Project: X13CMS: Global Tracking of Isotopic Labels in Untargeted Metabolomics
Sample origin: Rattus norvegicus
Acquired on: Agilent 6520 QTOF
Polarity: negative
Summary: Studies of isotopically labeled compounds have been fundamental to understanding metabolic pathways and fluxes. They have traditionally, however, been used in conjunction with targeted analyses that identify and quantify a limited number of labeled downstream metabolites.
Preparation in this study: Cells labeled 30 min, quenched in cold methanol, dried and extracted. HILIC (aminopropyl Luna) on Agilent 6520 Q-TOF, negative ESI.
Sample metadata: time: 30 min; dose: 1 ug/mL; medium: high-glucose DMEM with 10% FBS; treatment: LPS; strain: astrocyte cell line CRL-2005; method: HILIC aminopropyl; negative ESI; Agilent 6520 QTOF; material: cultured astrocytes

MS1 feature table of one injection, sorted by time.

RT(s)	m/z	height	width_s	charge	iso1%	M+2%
887	355.998	2.5e3	4	-	-	-
887	297.084	2.5e3	5	-	-	-
888	99.006	1.1e4	254	-	-	-
888	340.933	1.1e4	8	-	-	-
888	430.966	1.1e4	6	-	-	-
888	512.968	1.1e4	6	-	-	-
888	594.971	9.6e3	6	-	-	-
888	119.033	9.5e3	188	-	-	-
888	288.012	9.3e3	20	-	-	-
888	422.937	8.6e3	10	-	-	-
888	676.973	7.9e3	5	-	-	-
888	360.063	7.9e3	20	-	-	-
888	278.060	6.0e3	21	-	-	-
888	198.069	5.2e3	25	-	-	-
888	758.973	5.0e3	7	-	-	-
888	350.961	4.2e3	5	-	-	-
888	509.984	4.2e3	9	-	-	-
888	432.962	4.2e3	5	-	-	-
888	596.967	3.9e3	5	-	-	-
888	652.931	3.8e3	5	-	-	-
888	514.966	3.7e3	4	-	-	-
888	444.070	2.7e3	10	-	-	-
888	687.000	2.6e3	4	-	-	-
888	418.022	2.6e3	4	-	-	-
888	181.062	2.5e3	6	-	-	-
888	342.929	2.4e3	4	-	-	-
888	402.977	2.4e3	7	-	-	-
889	502.939	1.1e4	12	-	-	-
889	586.945	7.9e3	7	-	-	-
889	668.956	7.5e3	26	-	-	-
889	504.942	7.5e3	6	-	-	-
889	212.066	7.3e3	24	-	-	-
889	806.948	4.0e3	6	-	-	-
889	678.968	3.5e3	7	-	-	-
889	667.948	2.7e3	5	-	-	-
889	362.071	2.6e3	9	-	-	-
890	783.018	6.6e3	11	-	-	-
890	458.072	3.9e3	47	-	-	-
891	970.962	3.2e3	5	-	-	-
891	885.982	3.0e3	19	-	-	-
